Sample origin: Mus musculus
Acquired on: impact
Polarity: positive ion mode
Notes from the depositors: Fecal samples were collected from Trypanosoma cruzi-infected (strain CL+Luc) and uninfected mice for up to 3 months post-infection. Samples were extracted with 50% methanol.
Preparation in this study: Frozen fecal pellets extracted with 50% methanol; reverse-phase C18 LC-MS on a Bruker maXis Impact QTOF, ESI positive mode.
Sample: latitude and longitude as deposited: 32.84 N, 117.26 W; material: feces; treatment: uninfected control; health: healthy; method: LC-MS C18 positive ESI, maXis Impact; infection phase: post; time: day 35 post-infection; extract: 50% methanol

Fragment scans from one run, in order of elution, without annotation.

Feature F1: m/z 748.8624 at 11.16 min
117.096;0.74
157.128;0.59
175.138;1.00
233.179;0.54
389.254;0.52
417.269;0.53
447.295;0.73
475.307;0.62
504.331;0.56
505.337;0.54
563.379;0.56
621.419;0.52
695.459;0.52
737.503;0.61

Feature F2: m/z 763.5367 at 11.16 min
117.097;1.00
175.138;0.66
233.181;0.52
439.282;0.58
447.295;0.61
467.310;0.56
497.322;0.56
505.338;0.56
526.345;0.57
555.367;0.54
563.377;0.65
621.419;0.58
679.463;0.63
737.507;0.52

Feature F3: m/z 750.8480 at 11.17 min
117.096;0.06
405.249;0.05
446.288;0.06
447.293;0.06
467.311;0.05
475.310;0.06
504.330;0.05
505.337;0.05
533.350;0.05
563.380;0.05
621.421;0.04
679.460;0.05
737.503;0.05
750.849;1.00

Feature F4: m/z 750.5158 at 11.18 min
117.097;0.05
175.139;0.04
388.248;0.04
417.268;0.04
446.290;0.05
447.297;0.05
475.310;0.04
504.332;0.04
505.337;0.04
533.352;0.04
563.380;0.04
679.465;0.04
737.506;0.04
750.516;1.00

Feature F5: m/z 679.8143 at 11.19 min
117.097;0.63
175.138;0.56
233.181;0.26
380.251;0.34
389.255;0.72
409.270;0.50
438.293;0.57
447.296;1.00
467.313;0.59
496.334;0.38
505.338;0.81
525.355;0.36
563.379;0.63
621.419;0.63

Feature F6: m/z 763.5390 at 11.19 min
117.096;1.00
157.129;0.64
175.138;0.94
409.273;0.57
438.294;0.66
439.281;0.93
447.299;0.57
468.303;0.69
497.326;0.82
563.378;0.57
621.421;0.61
679.462;0.72
737.507;0.89
739.482;0.62

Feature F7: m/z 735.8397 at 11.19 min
117.097;0.05
175.138;0.04
424.278;0.06
438.292;0.04
447.297;0.05
453.296;0.05
467.316;0.05
477.307;0.05
496.333;0.05
563.381;0.05
679.467;0.04
686.805;0.05
687.144;0.05
735.841;1.00

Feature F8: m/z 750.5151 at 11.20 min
117.097;0.06
409.270;0.04
438.292;0.04
446.289;0.05
447.295;0.05
467.313;0.04
475.312;0.05
505.339;0.04
533.351;0.04
563.381;0.04
621.421;0.04
679.461;0.04
737.506;0.05
750.516;1.00

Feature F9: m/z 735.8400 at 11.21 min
117.096;0.06
409.270;0.04
424.276;0.04
447.298;0.05
453.298;0.05
467.310;0.04
477.306;0.04
482.318;0.06
496.332;0.04
505.337;0.04
679.465;0.04
687.140;0.06
709.477;0.04
735.840;1.00

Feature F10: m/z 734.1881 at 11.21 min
117.097;1.00
175.138;0.92
419.267;0.61
447.297;0.78
453.296;0.63
467.312;0.75
477.307;0.60
482.318;0.89
505.338;0.70
511.338;0.65
679.461;0.68
686.807;0.91
687.141;0.75
709.474;0.66

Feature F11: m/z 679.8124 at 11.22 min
117.097;0.77
175.138;0.47
233.179;0.38
380.252;0.43
389.255;0.73
409.272;0.61
438.293;0.64
447.297;0.93
467.313;0.56
496.335;0.46
505.338;1.00
525.354;0.33
563.379;0.72
621.420;0.70

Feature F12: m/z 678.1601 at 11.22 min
117.097;0.58
175.139;0.56
380.250;0.46
389.256;0.56
409.271;0.48
438.293;0.65
447.296;0.65
467.313;0.54
496.333;0.38
505.336;0.52
621.422;0.38
674.703;1.00
674.954;0.79
675.206;0.55

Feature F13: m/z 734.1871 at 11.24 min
117.096;1.00
175.139;0.92
424.276;0.72
438.291;0.71
447.295;0.67
453.297;0.80
467.311;0.61
482.316;0.79
505.337;0.69
511.340;0.63
563.379;0.60
679.462;0.71
686.806;0.70
687.140;0.79

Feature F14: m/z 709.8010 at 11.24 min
686.807;0.99
687.141;1.00
687.474;0.67
687.812;0.37
688.142;0.13
688.484;0.05
706.154;0.33
706.488;0.48
706.822;0.34
707.155;0.17
707.477;0.16
707.719;0.12
707.975;0.13
708.227;0.10

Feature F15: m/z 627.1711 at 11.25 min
117.098;0.04
216.928;0.04
226.957;0.04
380.252;0.04
389.251;0.04
467.308;0.06
489.326;0.05
496.336;0.06
496.831;0.04
547.362;0.04
563.367;0.04
583.398;0.05
621.417;0.04
627.171;1.00

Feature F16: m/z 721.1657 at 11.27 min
117.096;0.08
175.138;0.05
402.264;0.06
409.271;0.05
431.284;0.07
438.290;0.06
447.297;0.06
489.327;0.06
505.343;0.06
621.421;0.05
701.482;0.10
701.818;0.09
702.150;0.07
721.165;1.00

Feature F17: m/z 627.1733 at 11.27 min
226.957;0.07
409.269;0.08
438.290;0.05
447.289;0.04
467.316;0.05
467.816;0.05
496.331;0.07
496.837;0.04
497.326;0.04
525.347;0.04
534.348;0.04
554.378;0.06
621.413;0.05
627.174;1.00

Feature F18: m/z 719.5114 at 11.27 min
117.098;0.47
157.128;0.42
175.139;0.56
409.270;0.45
433.280;0.42
447.297;0.69
460.304;0.43
489.327;0.50
505.339;0.56
679.469;0.54
716.158;0.72
716.493;1.00
716.823;0.81
717.162;0.41

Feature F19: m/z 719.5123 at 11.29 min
117.096;0.92
157.128;0.67
409.270;0.65
431.286;0.64
433.282;0.64
438.291;0.68
447.297;0.90
496.333;0.64
505.340;0.92
621.422;0.86
679.463;0.62
716.161;0.77
716.496;1.00
716.831;0.70

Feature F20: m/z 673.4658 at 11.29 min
99.087;0.43
108.092;0.52
117.097;1.00
175.138;0.60
233.178;0.43
389.250;0.44
447.297;0.54
621.419;0.47
669.956;0.44
670.210;0.64
670.458;0.93
670.713;0.52
670.953;0.55
671.201;0.43

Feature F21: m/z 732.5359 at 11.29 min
117.097;0.99
389.253;0.80
395.256;0.81
409.273;0.82
419.266;0.88
424.278;0.99
438.293;1.00
453.299;0.91
467.312;0.97
482.320;0.83
505.338;0.88
511.340;0.84
621.423;0.80
679.462;1.00

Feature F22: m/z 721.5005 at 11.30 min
117.096;0.08
175.139;0.06
402.264;0.07
409.271;0.08
431.285;0.07
438.292;0.08
447.297;0.07
460.306;0.09
467.313;0.09
489.329;0.09
505.338;0.06
679.460;0.06
701.480;0.07
721.500;1.00

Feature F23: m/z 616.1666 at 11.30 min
133.091;0.04
380.248;0.03
389.256;0.03
396.246;0.03
409.271;0.06
424.272;0.03
425.267;0.03
438.287;0.04
447.295;0.04
483.309;0.04
489.324;0.03
505.337;0.04
563.382;0.05
616.165;1.00

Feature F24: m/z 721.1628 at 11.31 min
117.097;0.06
402.264;0.05
409.270;0.05
431.285;0.06
433.279;0.05
438.292;0.05
447.295;0.05
460.306;0.06
467.312;0.05
489.324;0.05
505.336;0.05
563.377;0.04
679.460;0.04
721.163;1.00

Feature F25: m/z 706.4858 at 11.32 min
409.271;0.12
438.291;0.10
447.294;0.09
467.312;0.10
496.335;0.08
525.353;0.07
563.378;0.09
679.461;0.09
686.805;0.40
687.141;0.47
687.474;0.24
687.809;0.12
703.481;0.10
706.487;1.00

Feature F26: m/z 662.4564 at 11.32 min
117.096;0.57
133.092;0.66
425.264;0.48
447.284;0.58
461.297;0.61
467.314;0.52
475.313;0.57
505.326;0.48
658.954;0.48
659.442;0.75
659.694;0.80
659.942;0.87
660.188;1.00
660.438;0.62

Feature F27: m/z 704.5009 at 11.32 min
389.254;0.11
409.272;0.11
438.291;0.12
447.296;0.12
467.313;0.12
505.339;0.11
679.462;0.13
686.806;0.29
687.138;0.23
701.482;0.80
701.816;1.00
702.151;0.61
702.482;0.24
702.819;0.10

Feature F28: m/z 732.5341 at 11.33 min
117.096;0.86
409.270;0.73
419.263;0.66
424.276;0.89
438.290;0.69
447.296;0.88
453.296;0.83
467.312;0.69
482.317;0.86
511.338;1.00
540.358;0.70
679.462;0.67
706.484;0.74
709.473;0.67

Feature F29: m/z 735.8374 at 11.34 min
117.097;0.04
175.138;0.03
389.252;0.03
409.269;0.03
424.276;0.04
438.291;0.04
447.294;0.04
453.295;0.04
467.310;0.04
482.316;0.04
505.337;0.03
511.337;0.04
679.461;0.03
735.838;1.00

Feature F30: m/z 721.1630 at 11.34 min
117.096;0.05
402.262;0.05
409.270;0.05
431.281;0.06
433.278;0.04
438.291;0.05
447.295;0.05
460.305;0.05
467.311;0.04
489.323;0.05
496.333;0.04
505.337;0.05
665.448;0.04
721.163;1.00

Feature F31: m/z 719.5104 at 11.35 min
117.097;1.00
175.138;0.75
402.263;0.73
409.271;0.72
431.283;0.88
433.280;0.75
447.296;0.80
460.303;0.70
467.311;0.82
489.324;0.72
491.323;0.72
505.334;0.77
621.418;0.68
679.459;0.85

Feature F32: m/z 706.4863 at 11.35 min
380.248;0.07
389.253;0.07
409.270;0.09
438.290;0.10
447.295;0.09
467.312;0.09
496.333;0.07
505.336;0.07
621.421;0.07
679.462;0.07
686.806;0.15
687.139;0.14
687.476;0.10
706.487;1.00

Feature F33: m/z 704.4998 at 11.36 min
389.252;0.32
409.271;0.32
438.289;0.32
447.296;0.43
467.312;0.34
496.334;0.31
505.336;0.33
679.460;0.33
686.806;0.33
687.136;0.33
701.479;0.95
701.814;1.00
702.149;0.69
702.483;0.33

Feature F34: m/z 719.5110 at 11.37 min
117.097;1.00
175.138;0.76
389.254;0.73
402.263;0.82
409.271;0.75
431.281;0.78
433.281;0.79
438.290;0.72
447.295;0.91
460.304;0.86
505.338;0.73
621.418;0.71
665.445;0.75
679.461;0.70

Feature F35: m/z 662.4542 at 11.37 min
117.096;1.00
133.092;0.70
175.139;0.94
417.265;0.78
424.277;0.78
446.286;0.66
482.319;0.71
496.333;0.69
555.366;0.66
641.933;0.68
658.954;0.83
659.198;0.85
659.448;0.81
659.941;0.93

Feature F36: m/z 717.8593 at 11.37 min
117.096;0.77
389.252;0.68
402.263;0.73
409.269;0.71
431.283;1.00
433.280;0.67
438.289;0.84
447.296;0.79
460.305;0.79
467.311;0.81
489.324;0.71
496.334;0.67
665.447;0.67
679.462;0.68

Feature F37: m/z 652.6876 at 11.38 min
89.067;0.05
133.091;0.06
417.265;0.05
432.275;0.05
446.291;0.06
453.297;0.04
497.324;0.05
504.329;0.06
511.336;0.06
533.345;0.05
548.354;0.06
649.183;0.05
649.428;0.05
652.689;1.00

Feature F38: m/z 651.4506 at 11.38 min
117.096;0.60
333.195;0.36
374.234;0.41
388.248;0.39
410.269;0.45
475.305;0.40
482.315;0.38
504.328;0.40
577.379;0.39
648.434;0.40
648.933;0.78
649.183;1.00
649.432;0.73
651.447;0.75

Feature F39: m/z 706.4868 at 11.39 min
117.097;0.05
380.248;0.05
389.254;0.07
409.270;0.06
438.291;0.08
447.296;0.08
467.312;0.08
496.331;0.06
505.336;0.06
525.354;0.05
563.379;0.06
621.419;0.07
679.462;0.08
706.487;1.00

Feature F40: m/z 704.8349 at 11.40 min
117.096;0.61
380.249;0.58
389.254;0.73
409.270;0.78
438.291;0.86
447.296;1.00
467.312;0.94
496.333;0.75
505.337;0.85
563.378;0.78
621.420;0.89
679.462;0.97
701.482;0.61
701.815;0.81

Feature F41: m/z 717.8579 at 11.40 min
117.096;0.79
175.138;0.77
409.270;0.94
431.282;1.00
433.279;0.74
438.291;0.79
447.295;0.94
460.304;0.93
467.312;0.79
489.325;0.84
496.333;0.82
518.345;0.79
665.446;0.79
679.461;0.87

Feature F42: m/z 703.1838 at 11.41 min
117.096;0.49
380.249;0.57
389.253;0.68
409.269;0.74
438.290;1.00
447.295;0.86
467.311;0.78
496.334;0.72
505.336;0.65
525.355;0.56
563.378;0.71
621.419;0.73
679.463;0.81
701.481;0.58

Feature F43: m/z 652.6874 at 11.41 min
133.091;0.04
424.273;0.04
439.282;0.04
453.293;0.05
482.318;0.04
504.328;0.04
511.337;0.05
526.343;0.04
533.351;0.04
541.354;0.04
562.369;0.04
584.387;0.03
649.432;0.05
652.688;1.00

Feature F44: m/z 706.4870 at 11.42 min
117.097;0.04
380.250;0.05
389.254;0.06
409.270;0.07
438.292;0.09
447.295;0.07
467.313;0.09
496.332;0.06
505.337;0.06
525.354;0.05
563.379;0.05
621.420;0.06
679.462;0.07
706.487;1.00

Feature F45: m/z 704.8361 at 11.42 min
117.096;0.60
175.138;0.52
380.249;0.62
389.253;0.64
409.271;0.77
438.292;0.91
447.294;1.00
467.312;0.81
496.334;0.84
505.337;0.90
525.353;0.55
563.379;0.78
621.420;0.96
679.462;0.96

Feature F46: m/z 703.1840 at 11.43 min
117.096;0.66
380.249;0.67
389.254;0.70
409.270;0.93
438.291;0.97
447.295;1.00
467.312;0.89
496.333;0.81
505.336;0.80
525.353;0.62
554.373;0.50
563.377;0.66
621.419;0.76
679.460;0.97

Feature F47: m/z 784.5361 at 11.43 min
99.086;0.03
117.097;0.05
157.127;0.04
389.255;0.03
438.289;0.04
439.281;0.04
447.296;0.03
467.310;0.04
468.303;0.04
497.321;0.03
526.347;0.04
555.365;0.04
584.383;0.04
784.536;1.00

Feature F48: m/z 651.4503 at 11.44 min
349.187;0.58
389.257;0.55
410.260;0.67
438.290;0.52
475.308;0.64
496.336;0.60
505.328;0.53
525.352;0.63
533.351;0.52
547.365;0.72
613.406;0.55
648.439;1.00
649.180;0.58
649.427;0.74

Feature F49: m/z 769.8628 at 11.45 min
117.096;0.05
409.273;0.04
417.268;0.03
438.289;0.04
446.289;0.05
467.311;0.04
475.307;0.04
504.332;0.04
505.338;0.03
720.830;0.03
721.164;0.05
721.502;0.04
737.507;0.03
769.863;1.00

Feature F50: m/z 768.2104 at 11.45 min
117.097;1.00
157.126;0.48
175.138;0.59
233.179;0.46
409.271;0.48
417.270;0.49
446.289;0.61
475.306;0.55
504.330;0.53
505.335;0.46
720.826;0.69
721.167;0.61
737.502;0.51
765.189;0.55

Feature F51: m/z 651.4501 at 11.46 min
117.097;0.78
175.138;0.64
402.261;0.62
453.296;0.60
496.336;0.58
505.332;0.64
525.351;0.65
547.364;0.69
555.368;0.60
563.366;0.64
584.394;0.61
648.441;1.00
649.185;0.66
649.443;0.61

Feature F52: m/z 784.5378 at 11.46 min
87.051;0.04
117.097;0.06
175.137;0.04
438.292;0.04
439.285;0.04
447.295;0.04
468.304;0.04
496.336;0.03
497.327;0.04
526.347;0.04
679.461;0.03
737.503;0.04
739.481;0.04
784.539;1.00

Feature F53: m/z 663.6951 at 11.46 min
226.955;0.05
313.202;0.05
380.247;0.05
409.273;0.06
438.293;0.09
447.295;0.06
467.309;0.07
467.815;0.05
496.334;0.07
505.338;0.07
525.361;0.10
547.361;0.06
563.378;0.06
663.696;1.00

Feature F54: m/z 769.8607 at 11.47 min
117.097;0.05
175.138;0.03
409.269;0.04
417.269;0.03
438.292;0.04
446.288;0.04
447.295;0.04
467.313;0.03
475.311;0.04
504.329;0.05
533.354;0.04
562.374;0.03
737.506;0.03
769.863;1.00

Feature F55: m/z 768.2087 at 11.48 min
117.097;1.00
175.138;0.64
380.250;0.63
389.252;0.60
417.271;0.57
438.290;0.55
446.291;0.56
447.294;0.67
467.314;0.60
475.313;0.73
505.339;0.70
562.370;0.55
679.462;0.58
737.506;0.69

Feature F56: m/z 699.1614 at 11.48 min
117.097;0.68
175.138;0.69
380.248;0.45
389.254;0.75
409.270;0.74
438.291;0.76
447.297;1.00
467.313;0.71
496.334;0.57
505.337;1.00
525.355;0.48
563.380;0.85
621.422;0.75
679.460;0.72

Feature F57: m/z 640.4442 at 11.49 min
117.099;0.84
133.091;0.59
424.284;0.68
431.276;0.55
432.275;0.65
433.280;0.60
438.292;0.63
453.799;0.58
460.309;1.00
477.311;0.59
482.312;0.55
540.366;0.54
554.884;0.53
638.181;0.57

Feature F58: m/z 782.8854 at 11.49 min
117.097;1.00
157.128;0.73
175.138;0.86
233.179;0.63
381.243;0.66
409.271;0.67
439.286;0.89
447.297;0.64
468.301;0.91
497.324;0.84
526.344;0.65
555.365;0.74
706.490;0.66
737.502;0.84

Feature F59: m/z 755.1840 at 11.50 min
117.097;0.05
409.267;0.04
424.276;0.05
438.291;0.06
453.294;0.05
467.309;0.05
482.318;0.05
496.333;0.04
679.464;0.04
706.151;0.08
706.486;0.10
706.819;0.06
737.503;0.04
755.184;1.00

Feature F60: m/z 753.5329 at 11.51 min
117.096;0.48
175.137;0.37
424.275;0.31
438.290;0.36
453.297;0.39
467.310;0.32
482.315;0.45
511.338;0.37
679.459;0.31
706.153;0.82
706.485;1.00
706.820;0.61
737.499;0.37
750.513;0.54

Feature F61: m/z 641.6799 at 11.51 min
117.094;0.03
175.134;0.03
409.276;0.03
431.285;0.03
453.297;0.04
489.825;0.03
496.832;0.03
505.323;0.03
534.340;0.03
554.376;0.04
563.371;0.04
570.374;0.03
583.389;0.03
641.679;1.00

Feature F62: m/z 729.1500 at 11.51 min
706.152;1.00
706.487;0.98
706.820;0.68
707.153;0.35
707.488;0.14
707.823;0.04
725.497;0.18
725.836;0.29
726.167;0.23
726.497;0.12
726.830;0.05

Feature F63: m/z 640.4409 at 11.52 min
117.097;1.00
175.138;0.66
349.188;0.78
380.248;0.66
438.284;0.75
447.292;0.70
453.294;0.75
489.322;0.74
496.328;0.70
525.354;0.95
554.371;0.77
621.408;0.73
637.415;0.99
637.932;0.68

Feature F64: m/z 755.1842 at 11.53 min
117.096;0.05
395.254;0.04
419.263;0.04
424.273;0.05
447.295;0.04
453.294;0.04
467.309;0.04
482.315;0.05
511.336;0.04
706.152;0.06
706.487;0.08
706.821;0.05
737.501;0.04
755.184;1.00

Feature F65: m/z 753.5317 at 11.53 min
117.096;0.87
175.137;0.60
453.296;0.67
482.317;0.61
496.332;0.59
505.337;0.57
540.359;0.58
621.421;0.58
679.463;0.55
706.149;0.93
706.489;1.00
706.818;0.71
709.474;0.57
737.502;0.69

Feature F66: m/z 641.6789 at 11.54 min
117.096;0.04
157.126;0.03
349.187;0.03
402.266;0.03
409.270;0.04
424.276;0.04
438.289;0.05
460.301;0.05
467.310;0.05
496.334;0.04
518.339;0.03
563.363;0.03
621.411;0.03
641.680;1.00

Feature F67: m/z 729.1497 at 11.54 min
706.152;1.00
706.486;0.94
706.821;0.60
707.156;0.31
707.491;0.16
707.824;0.05
725.498;0.32
725.834;0.48
726.169;0.33
726.502;0.16
726.838;0.07
727.171;0.03
727.478;0.03

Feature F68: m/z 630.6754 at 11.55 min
117.096;0.05
158.967;0.03
226.954;0.06
410.261;0.03
431.290;0.03
438.298;0.03
453.291;0.03
461.294;0.03
467.315;0.03
489.322;0.03
489.823;0.03
496.330;0.04
525.347;0.03
630.674;1.00

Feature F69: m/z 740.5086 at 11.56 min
117.097;0.06
402.265;0.05
409.269;0.05
431.279;0.06
438.295;0.05
447.296;0.06
460.303;0.07
467.313;0.05
679.459;0.05
720.825;0.12
721.162;0.11
721.495;0.09
737.502;0.05
740.510;1.00

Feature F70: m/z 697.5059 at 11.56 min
117.097;0.92
175.137;0.79
380.249;0.58
389.255;0.95
409.271;0.79
438.291;0.89
447.294;1.00
467.312;0.96
496.333;0.75
505.335;0.64
525.354;0.60
563.378;0.62
621.418;0.67
679.461;0.63

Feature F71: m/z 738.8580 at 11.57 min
117.096;0.59
409.270;0.33
431.287;0.35
433.277;0.38
447.293;0.35
467.311;0.47
496.332;0.42
679.461;0.32
720.830;0.50
721.160;0.81
735.499;0.71
735.836;1.00
736.173;0.66
736.502;0.50

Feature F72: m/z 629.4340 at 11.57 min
158.967;0.60
226.953;0.90
375.238;0.53
389.253;0.53
424.276;0.51
433.276;0.58
438.291;0.66
447.300;0.62
467.313;0.69
496.330;1.00
525.344;0.67
525.854;0.55
541.347;0.61
554.368;0.49

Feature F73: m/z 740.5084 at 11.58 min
117.097;0.05
380.247;0.04
409.268;0.04
431.284;0.06
438.288;0.06
447.293;0.04
467.312;0.05
489.324;0.06
496.331;0.04
720.827;0.06
721.159;0.06
721.494;0.04
737.502;0.06
740.509;1.00

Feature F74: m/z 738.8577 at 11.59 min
117.097;0.86
175.138;0.62
380.250;0.61
431.283;0.71
433.281;0.61
447.292;0.69
460.303;0.79
489.327;0.59
547.362;0.68
621.416;0.73
721.162;0.79
735.498;0.97
735.838;1.00
736.170;0.82

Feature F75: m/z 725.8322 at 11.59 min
409.269;0.07
438.288;0.09
447.294;0.08
467.312;0.08
496.333;0.09
621.419;0.07
679.462;0.07
706.152;0.58
706.486;0.66
706.820;0.41
707.152;0.17
722.162;0.07
722.488;0.07
725.833;1.00

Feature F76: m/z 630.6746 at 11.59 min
117.094;0.04
226.955;0.09
380.250;0.04
396.245;0.03
438.290;0.05
454.290;0.03
467.311;0.06
489.326;0.04
490.310;0.04
496.334;0.04
525.353;0.04
554.368;0.04
595.364;0.03
630.673;1.00

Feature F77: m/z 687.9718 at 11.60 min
99.086;0.81
117.096;1.00
175.137;0.64
381.234;0.56
446.288;0.52
447.292;0.69
467.310;0.59
621.413;0.63
667.441;0.79
670.460;0.61
679.461;0.56
685.446;0.51
685.701;0.57
686.463;0.85

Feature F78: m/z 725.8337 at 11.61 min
117.097;0.08
389.254;0.07
409.271;0.08
438.289;0.09
447.294;0.07
467.312;0.10
496.333;0.07
505.335;0.06
679.461;0.07
706.152;0.34
706.487;0.40
706.823;0.23
707.158;0.10
725.836;1.00

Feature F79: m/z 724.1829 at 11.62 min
389.251;0.13
438.292;0.14
447.296;0.15
467.314;0.13
496.333;0.13
679.463;0.15
706.153;0.50
706.487;0.45
706.821;0.20
720.827;0.70
721.164;1.00
721.497;0.69
721.832;0.34
722.165;0.15

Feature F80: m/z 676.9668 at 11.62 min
99.086;0.54
117.097;0.77
157.128;0.87
175.137;1.00
410.265;0.86
417.264;0.54
432.272;0.56
439.283;0.58
447.291;0.62
467.317;0.58
555.360;0.60
674.449;0.89
674.700;0.65
675.447;0.56

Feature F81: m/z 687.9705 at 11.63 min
117.096;1.00
133.090;0.56
177.118;0.49
380.244;0.59
409.272;0.57
447.291;0.67
461.289;0.54
475.309;0.49
525.350;0.66
563.378;0.72
667.448;0.98
670.206;0.63
679.461;0.52
685.460;0.79

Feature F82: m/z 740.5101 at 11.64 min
117.096;0.04
175.138;0.04
402.263;0.04
409.270;0.04
431.284;0.05
433.281;0.03
438.291;0.04
447.296;0.04
460.303;0.05
467.312;0.04
489.323;0.04
496.333;0.03
737.503;0.04
740.510;1.00

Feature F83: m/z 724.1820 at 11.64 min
117.096;0.39
409.271;0.38
438.291;0.48
447.294;0.46
467.313;0.37
505.336;0.37
563.377;0.36
621.420;0.34
706.155;0.63
706.488;0.68
720.830;0.82
721.164;1.00
721.496;0.79
721.831;0.42

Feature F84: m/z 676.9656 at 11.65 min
99.087;0.76
117.096;0.78
175.138;0.50
447.289;0.55
467.314;0.50
475.310;0.52
489.323;0.57
533.354;0.54
555.366;0.52
613.409;0.59
656.436;0.63
674.456;0.59
675.448;0.56
676.969;1.00

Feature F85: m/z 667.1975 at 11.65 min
117.097;0.06
175.136;0.05
226.956;0.07
409.268;0.05
417.266;0.04
446.290;0.07
461.292;0.05
497.330;0.05
504.330;0.06
533.346;0.04
591.391;0.07
663.693;0.06
663.946;0.06
667.198;1.00

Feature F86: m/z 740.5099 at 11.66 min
117.096;0.05
402.264;0.04
409.270;0.04
431.281;0.04
438.291;0.04
447.295;0.04
460.305;0.05
467.310;0.04
489.326;0.04
496.332;0.04
547.366;0.04
723.487;0.04
737.500;0.04
740.510;1.00

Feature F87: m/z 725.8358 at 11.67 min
380.249;0.05
389.252;0.05
409.271;0.07
438.291;0.08
447.295;0.07
467.312;0.07
496.333;0.06
505.336;0.06
525.353;0.06
621.421;0.06
679.462;0.07
706.154;0.08
706.488;0.08
725.835;1.00

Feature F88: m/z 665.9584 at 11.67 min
117.096;0.56
417.267;0.59
446.289;0.58
467.314;0.55
489.324;0.66
497.324;0.55
504.332;0.56
505.329;0.54
525.359;0.62
555.367;0.54
663.443;0.78
663.695;1.00
663.952;0.85
665.954;0.75

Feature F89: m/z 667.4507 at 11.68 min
117.098;0.06
226.956;0.08
417.263;0.06
438.286;0.06
439.285;0.07
446.289;0.08
482.314;0.05
504.334;0.06
525.353;0.05
526.346;0.06
533.349;0.08
569.379;0.05
591.393;0.05
667.451;1.00

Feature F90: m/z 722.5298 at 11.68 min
117.096;0.54
380.250;0.53
389.253;0.56
409.269;0.78
438.290;0.94
447.294;0.72
467.313;1.00
496.333;0.83
505.337;0.68
525.352;0.71
563.379;0.54
621.421;0.53
679.459;0.79
720.829;0.64

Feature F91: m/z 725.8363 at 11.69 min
117.096;0.05
380.250;0.05
389.254;0.06
409.271;0.07
438.292;0.08
447.297;0.08
467.312;0.08
496.334;0.06
505.337;0.06
525.354;0.05
563.378;0.04
621.420;0.06
679.461;0.07
725.836;1.00
